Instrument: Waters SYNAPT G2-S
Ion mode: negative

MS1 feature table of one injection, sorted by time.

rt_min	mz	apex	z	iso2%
9.86	426.827	1.1e3	-	-
9.86	630.783	7.0e2	-	-
9.86	578.770	6.6e2	-	-
9.86	341.196	6.1e2	-	-
9.86	546.825	5.0e2	-	-
9.86	662.725	4.6e2	-	-
9.86	698.770	4.6e2	-	-
9.86	383.183	4.1e2	-	-
9.86	694.757	3.5e2	-	-
9.86	301.808	3.4e2	-	-
9.86	138.910	3.1e2	-	-
9.86	292.984	2.7e2	-	-
9.86	272.889	2.6e2	-	-
9.86	376.897	2.5e2	-	-
9.86	720.684	2.1e2	-	-
9.94	358.842	1.3e3	1	-
9.94	390.779	7.6e2	-	-
9.94	416.879	4.5e2	-	-
9.94	578.759	3.6e2	-	-
9.94	704.613	2.4e2	-	-
9.99	184.863	1.1e3	-	-
9.99	552.847	9.0e2	-	-
9.99	238.813	8.2e2	-	-
9.99	307.820	8.0e2	-	-
9.99	322.793	7.1e2	-	-
9.99	484.865	6.7e2	-	-
9.99	406.743	6.3e2	-	-
9.99	662.731	4.8e2	-	-
9.99	343.869	4.1e2	-	-
9.99	745.444	3.9e2	-	-
9.99	304.825	3.8e2	-	-
9.99	484.785	3.4e2	-	-
9.99	716.735	2.6e2	-	-
9.99	326.185	2.4e2	-	-
9.99	610.798	2.4e2	-	-
9.99	747.450	2.3e2	-	-
10.07	442.793	9.7e2	-	-
10.07	474.725	4.0e2	-	-
10.07	830.636	3.9e2	-	-
10.07	213.910	3.2e2	-	-
10.07	364.779	2.9e2	-	-
10.07	584.708	2.3e2	-	-
10.07	187.941	2.2e2	-	-
10.13	523.062	1.0e3	-	-
10.13	340.998	3.6e2	-	-
10.19	198.863	1.1e3	-	-
10.19	652.771	5.8e2	-	-
10.19	379.262	3.4e2	-	-
10.19	348.810	2.6e2	-	-
10.19	800.698	2.5e2	-	-
10.27	594.736	6.9e2	-	-
10.27	220.845	4.9e2	-	-
10.27	504.226	3.3e2	-	-
10.27	500.750	3.1e2	-	-
10.27	762.655	2.7e2	-	-
10.27	536.707	2.5e2	-	-
10.33	101.934	1.6e3	-	-
10.33	141.923	9.1e2	-	-
10.33	510.781	8.4e2	-	-
10.33	407.181	5.8e2	-	-
10.33	730.712	5.6e2	-	-
10.33	652.762	5.5e2	-	-
10.33	678.696	4.3e2	-	-
10.33	752.698	3.9e2	-	-
10.33	228.852	3.6e2	-	-
10.33	726.702	2.0e2	-	-
10.33	805.610	1.6e2	-	-
10.41	380.818	6.7e2	-	-
10.41	746.684	4.9e2	-	-
10.41	714.736	4.7e2	-	-
10.41	121.029	3.3e2	-	-
10.41	748.688	2.9e2	-	-
10.41	185.863	2.8e2	-	-
10.41	384.765	2.5e2	-	-
10.41	816.669	2.3e2	-	-
10.41	652.693	2.2e2	-	-
10.47	312.832	2.1e3	1	15
10.47	145.923	2.0e3	-	-
10.47	142.928	8.2e2	-	-
10.47	545.270	6.8e2	-	-
10.47	458.766	6.2e2	-	-
10.47	668.738	5.4e2	-	-
10.47	526.747	4.8e2	-	-
10.47	600.758	4.4e2	-	-
10.47	594.831	4.2e2	-	-
10.47	766.749	4.0e2	-	-
10.47	694.753	3.0e2	-	-
10.47	542.720	2.9e2	-	-
10.47	544.816	2.9e2	-	-
10.47	207.895	2.8e2	-	-
10.47	310.837	2.6e2	-	-
10.47	815.669	1.8e2	-	-
10.55	280.895	1.3e3	1	-
10.55	503.223	9.2e2	-	-
10.55	652.779	6.4e2	-	-
10.55	516.797	6.3e2	-	-
10.55	646.755	5.6e2	-	-
10.55	474.735	3.7e2	-	-
10.55	698.768	3.6e2	-	-
10.55	542.819	3.5e2	-	-
